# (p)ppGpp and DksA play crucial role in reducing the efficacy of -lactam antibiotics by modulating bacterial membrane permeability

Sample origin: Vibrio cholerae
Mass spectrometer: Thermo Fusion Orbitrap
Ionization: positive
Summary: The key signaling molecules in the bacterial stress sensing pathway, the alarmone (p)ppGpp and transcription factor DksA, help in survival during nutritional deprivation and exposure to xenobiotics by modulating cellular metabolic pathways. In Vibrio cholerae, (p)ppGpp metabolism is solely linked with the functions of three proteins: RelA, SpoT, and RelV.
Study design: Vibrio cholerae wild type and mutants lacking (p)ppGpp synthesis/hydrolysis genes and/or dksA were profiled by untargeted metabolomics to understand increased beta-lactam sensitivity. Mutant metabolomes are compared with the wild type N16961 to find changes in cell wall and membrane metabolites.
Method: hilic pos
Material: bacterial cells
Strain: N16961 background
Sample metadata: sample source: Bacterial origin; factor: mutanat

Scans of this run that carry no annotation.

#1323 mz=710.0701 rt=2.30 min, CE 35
71.037[2058]
88.064[5058]
90.061[791]
105.090[490]
124.041[424]
177.044[9999]
178.041[953]
179.041[4267]
194.070[506]
196.068[329]
230.048[1002]
232.044[820]
283.051[9906]
284.048[1604]
285.048[9159]
286.044[1071]
287.045[1285]
336.055[4008]
337.052[1872]
338.052[4589]
339.049[578]
340.048[805]
389.058[594]
391.055[1091]
393.052[325]
444.058[354]

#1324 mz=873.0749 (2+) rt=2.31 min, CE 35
88.064[1345]
177.044[4755]
179.041[3947]
283.052[2398]
285.048[4609]
287.045[1824]
310.551[1240]
311.551[3686]
312.548[2546]
313.547[1548]
336.055[3230]
337.053[2524]
338.051[9999]
339.050[5258]
340.049[6742]
364.553[4411]
365.552[4912]
366.550[2231]
391.054[3418]
392.054[1621]
393.052[3127]
444.058[3340]
445.058[2695]
446.055[4348]
447.054[1860]
448.052[1266]
470.561[1959]
471.559[4877]
472.557[6835]
473.557[2446]
498.061[1959]
499.059[4365]
500.056[1784]
525.560[1963]
552.061[2661]
553.060[2771]

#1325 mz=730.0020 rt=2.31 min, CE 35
55.990[385]
91.967[6445]
93.964[319]
108.993[9999]
109.977[419]
110.990[1116]
126.020[1048]
197.973[5356]
199.971[1843]
250.977[2512]
252.974[976]
303.980[7695]
305.977[4807]
356.984[5371]
358.981[4975]

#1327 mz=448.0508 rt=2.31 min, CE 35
57.888[1837]
71.037[3645]
73.034[1891]
88.064[9999]
90.061[7406]
90.916[1697]
95.942[1703]
113.060[3137]
135.025[1644]
149.965[1597]
149.972[1874]
149.980[2693]
149.996[2522]
150.004[1706]
152.102[1670]
179.041[4499]
181.038[1980]
210.071[1588]
344.227[2032]
353.150[2342]

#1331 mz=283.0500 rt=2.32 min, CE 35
59.073[9425]
99.036[9633]
199.955[9444]
200.990[9999]
272.250[9761]

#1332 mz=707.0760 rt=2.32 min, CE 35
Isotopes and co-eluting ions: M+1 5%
71.037[738]
88.064[2296]
177.044[5434]
194.071[301]
230.048[856]
283.051[9999]
336.055[3623]
389.058[607]

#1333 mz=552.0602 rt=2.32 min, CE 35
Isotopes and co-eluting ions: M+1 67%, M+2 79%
68.027[990]
71.037[3552]
73.034[1164]
88.064[6742]
107.963[996]
123.083[893]
151.181[964]
177.044[8837]
179.041[8002]
181.039[1237]
202.036[920]
232.045[1482]
261.814[914]
283.051[6694]
285.048[9999]
287.045[4321]
307.172[988]
336.054[1846]
337.215[993]
338.053[4787]
340.050[4770]
391.055[1654]
419.838[953]

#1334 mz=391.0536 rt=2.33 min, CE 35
88.064[7607]
93.126[3779]
128.025[3982]
149.024[9999]
253.051[3603]
317.677[3718]
340.654[3298]
368.897[3755]

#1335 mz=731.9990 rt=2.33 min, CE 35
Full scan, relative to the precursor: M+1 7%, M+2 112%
55.990[336]
91.967[5580]
93.964[837]
108.993[9999]
109.977[466]
110.991[1941]
126.020[831]
197.973[4133]
199.971[3066]
250.977[1515]
252.974[1218]
303.980[4675]
305.977[7114]
307.975[1765]
356.984[2597]
358.981[5712]
360.978[2033]

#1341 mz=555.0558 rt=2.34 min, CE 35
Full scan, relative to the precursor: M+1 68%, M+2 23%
88.064[4030]
90.061[4494]
107.041[3674]
177.044[3742]
179.041[7890]
194.941[3320]
218.853[3549]
285.047[9999]
287.045[7426]
311.750[3659]
340.048[3557]
342.044[3503]
432.274[4321]
435.994[3269]
438.308[3606]

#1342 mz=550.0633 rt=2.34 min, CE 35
58.911[2903]
71.056[2917]
81.912[3120]
83.044[3164]
88.064[3647]
118.021[3161]
166.829[3840]
175.991[3293]
177.044[9999]
179.041[7861]
221.954[3601]
271.067[3752]
283.051[9345]
285.048[8754]
304.882[3454]
336.053[5273]
338.051[7704]
380.338[3728]

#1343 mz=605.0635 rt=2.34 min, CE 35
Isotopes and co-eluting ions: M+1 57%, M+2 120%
85.084[1548]
87.100[1867]
88.064[5268]
100.125[1936]
101.974[1660]
177.044[5546]
179.041[6484]
227.085[1697]
259.204[1675]
283.051[5522]
285.048[9999]
287.045[3457]
305.796[1826]
336.055[2676]
338.051[4087]
388.700[1911]
496.425[1689]
499.300[2051]
532.141[1870]

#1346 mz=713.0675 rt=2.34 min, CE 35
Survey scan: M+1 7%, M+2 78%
177.044[8871]
179.041[9999]
181.038[2265]
283.051[1208]
285.048[3061]
287.045[1738]
336.054[944]
338.052[3015]
340.049[2612]
342.045[612]

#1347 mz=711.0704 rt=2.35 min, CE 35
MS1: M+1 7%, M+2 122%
71.037[1417]
88.064[4062]
90.061[885]
105.091[641]
124.041[319]
177.044[7441]
179.041[5078]
181.038[556]
194.070[380]
230.048[856]
232.045[796]
283.051[7167]
285.048[9999]
287.045[2416]
336.055[2051]
338.052[4023]
340.048[1351]
391.055[612]

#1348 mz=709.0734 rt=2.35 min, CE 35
71.038[1020]
88.064[4284]
90.061[446]
105.091[528]
124.041[428]
177.044[7997]
179.041[2578]
194.071[582]
230.048[1241]
232.045[583]
283.051[9999]
285.048[6567]
336.054[3347]
338.051[2754]
389.057[536]
391.055[483]

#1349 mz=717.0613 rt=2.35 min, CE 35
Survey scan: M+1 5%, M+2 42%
71.037[1210]
73.035[826]
88.064[4033]
89.060[487]
90.061[2512]
177.044[2751]
179.041[7553]
181.038[4533]
183.035[630]
196.068[511]
232.045[903]
234.042[868]
236.039[313]
283.051[1041]
285.048[7045]
287.045[9999]
289.042[4550]
291.040[738]
338.051[1621]
340.049[3921]
342.046[2761]
344.044[446]
393.051[512]
395.049[329]

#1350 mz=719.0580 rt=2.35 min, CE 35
52.002[583]
71.037[923]
72.021[520]
88.064[3188]
90.061[2627]
107.088[597]
177.044[2145]
179.041[6357]
181.038[6039]
183.035[1065]
198.065[663]
234.043[648]
236.038[607]
285.048[3891]
287.045[9999]
289.042[6655]
291.038[2534]
340.048[2641]
342.045[3835]
344.042[837]
616.445[635]

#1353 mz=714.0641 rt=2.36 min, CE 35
52.951[1050]
71.037[2237]
71.970[1183]
88.064[4450]
90.061[1586]
93.019[1322]
115.974[1135]
177.044[5995]
179.041[7748]
181.038[1803]
232.044[1451]
283.051[4370]
285.048[9999]
286.045[1609]
287.046[7900]
288.007[2236]
292.047[1431]
335.044[1261]
336.884[1266]
338.052[4934]
340.049[4336]
343.006[1333]
513.805[1220]
548.005[1451]

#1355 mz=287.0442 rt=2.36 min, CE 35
164.914[6684]
226.217[9999]
255.224[6991]
255.253[7460]

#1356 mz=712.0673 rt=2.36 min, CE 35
59.061[1799]
71.037[1565]
75.938[1105]
85.018[1200]
88.064[4563]
177.044[5385]
179.041[5229]
181.967[1050]
283.050[5004]
284.048[1334]
285.048[9999]
286.045[1550]
287.045[3984]
312.683[1032]
336.054[1655]
338.051[4235]
338.073[1272]
340.047[2566]
341.005[1179]
393.018[1056]
393.051[1219]
413.837[1074]
443.431[1132]
523.475[1627]

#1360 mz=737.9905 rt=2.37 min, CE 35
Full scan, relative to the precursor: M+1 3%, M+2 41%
69.085[624]
78.941[682]
91.967[5844]
93.964[2705]
108.993[9999]
109.977[664]
110.991[5497]
126.020[1221]
128.017[1333]
197.973[1622]
199.971[4965]
201.968[3452]
203.965[799]
229.172[674]
250.976[896]
252.974[1743]
254.971[1959]
266.816[546]
305.978[5146]
307.974[7997]
309.972[4899]
311.971[765]
358.981[2212]
360.978[7719]
362.975[4860]
364.972[945]
422.683[705]
549.489[1359]
679.052[738]

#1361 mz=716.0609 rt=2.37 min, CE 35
63.931[3061]
88.064[3952]
89.060[3496]
93.019[6869]
149.987[5463]
149.996[5107]
150.004[4694]
169.132[3237]
173.895[2988]
181.999[4968]
183.996[5000]
285.048[9286]
287.045[6059]
288.007[5537]
290.003[7543]
360.264[3088]
445.099[3139]
575.505[9999]

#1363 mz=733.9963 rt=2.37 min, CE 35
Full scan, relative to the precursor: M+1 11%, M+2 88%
55.990[351]
79.990[2458]
91.967[9999]
93.964[3061]
97.017[326]
112.896[309]
197.973[7236]
199.971[9003]
201.968[2290]
303.981[714]
305.977[1990]
307.975[1045]
356.983[1376]
358.981[5468]
360.978[4133]
362.975[450]

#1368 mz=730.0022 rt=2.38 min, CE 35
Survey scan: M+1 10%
55.999[749]
71.041[795]
78.073[754]
83.942[769]
87.003[721]
91.967[7646]
108.993[9999]
123.834[878]
126.020[1001]
161.796[871]
166.156[651]
197.974[5839]
222.196[757]
250.977[1460]
252.974[912]
303.980[8593]
305.978[5131]
356.984[6493]
358.981[4680]
677.388[856]

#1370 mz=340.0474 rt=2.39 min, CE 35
93.418[3952]
112.596[3757]
112.896[5737]
114.894[9882]
162.410[3877]
173.536[9999]
200.422[4572]
216.072[3757]

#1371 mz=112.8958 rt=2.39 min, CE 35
53.362[3203]
55.418[3895]
75.462[3381]
78.720[3167]
112.896[9999]

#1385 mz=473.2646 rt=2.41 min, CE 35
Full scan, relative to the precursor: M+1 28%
59.061[9999]
112.896[406]
114.894[375]

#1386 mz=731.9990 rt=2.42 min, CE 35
54.947[1015]
66.056[1525]
91.967[4855]
108.993[9999]
110.991[1280]
130.982[1048]
138.951[1160]
139.148[945]
186.116[1063]
197.974[4179]
199.970[2136]
237.051[1230]
303.980[1216]
305.978[3276]
356.984[1777]
358.982[2732]
608.224[1173]
633.655[1174]
723.767[1345]

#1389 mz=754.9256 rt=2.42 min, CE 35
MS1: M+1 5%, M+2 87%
54.058[776]
112.896[9999]
114.893[3254]
129.923[9906]
130.907[835]
131.920[3823]
135.154[834]
145.121[768]
191.172[1094]
218.903[5029]
220.900[5888]
222.897[1592]
271.906[1549]
273.903[2130]
281.198[975]
308.706[882]
324.910[1893]
326.907[4553]
328.905[2467]
377.914[1366]
379.911[4943]
381.908[4465]
450.817[1017]

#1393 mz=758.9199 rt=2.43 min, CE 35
73.047[4113]
102.927[3381]
112.896[9999]
114.893[4797]
129.923[4958]
131.920[6313]
182.062[3723]
201.166[3632]
216.777[3725]
220.900[3640]
326.907[4399]
328.905[7240]
379.909[4460]
381.906[6205]
383.905[4336]
496.981[3791]
503.353[3601]
628.883[4143]
691.455[4206]

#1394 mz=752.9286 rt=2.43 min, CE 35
61.971[1843]
63.081[1572]
68.931[1666]
112.896[7480]
114.893[2010]
129.923[9999]
131.920[2448]
218.903[5395]
220.900[3847]
326.908[4250]
377.914[2430]
379.911[5214]
381.909[2258]
523.029[1935]
552.754[1792]
566.366[1669]
617.188[2312]

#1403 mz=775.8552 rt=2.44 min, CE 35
51.947[2019]
85.886[1963]
112.896[3047]
116.839[2059]
186.829[8085]
188.826[8280]
190.824[2499]
221.004[1935]
239.833[7079]
241.829[9999]
243.827[2849]
325.819[2147]
347.837[6186]
382.756[2042]
400.841[5454]
402.838[5053]
510.768[2234]
540.621[2333]
617.197[2534]
669.634[2053]

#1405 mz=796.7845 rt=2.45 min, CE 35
62.051[886]
90.113[1008]
90.864[919]
112.896[2424]
174.937[915]
203.125[966]
260.762[8647]
262.759[9999]
264.757[2983]
315.762[1731]
368.767[3025]
370.763[1256]
421.769[2137]
423.767[2805]
425.763[1271]
709.869[1139]
779.892[941]

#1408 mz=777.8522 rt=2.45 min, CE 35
66.939[1980]
67.950[2106]
68.897[2020]
86.102[2032]
110.975[2073]
112.896[2481]
186.829[5717]
188.826[6176]
190.823[2169]
239.832[4421]
241.830[9999]
243.827[4336]
296.829[2976]
347.834[2389]
349.833[5561]
400.839[5576]
402.837[5786]
486.850[2336]
494.108[2641]
498.966[2457]
537.002[2308]
679.643[2258]
752.664[2085]

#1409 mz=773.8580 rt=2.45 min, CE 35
52.961[1929]
112.896[4091]
186.829[9999]
188.826[5317]
197.781[2285]
204.816[2142]
237.916[2036]
239.832[6845]
241.829[4187]
253.804[1926]
294.834[2829]
347.836[3069]
400.840[3718]
548.417[2336]

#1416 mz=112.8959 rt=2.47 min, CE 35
77.006[1776]
96.927[1889]
112.896[9999]

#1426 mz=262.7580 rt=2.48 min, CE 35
58.074[658]
59.049[1352]
63.056[624]
112.896[9999]
114.894[4382]
126.854[605]
171.060[696]
202.087[733]

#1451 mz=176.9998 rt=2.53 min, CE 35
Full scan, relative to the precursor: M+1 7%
53.224[2495]
71.878[2734]
96.952[2663]
98.168[2663]
113.200[2903]
136.062[7333]
166.402[2763]
173.547[9999]

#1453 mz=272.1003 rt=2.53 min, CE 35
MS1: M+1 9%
58.066[424]
136.062[9999]
137.046[882]

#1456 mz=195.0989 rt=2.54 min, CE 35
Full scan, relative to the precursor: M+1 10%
59.061[9999]
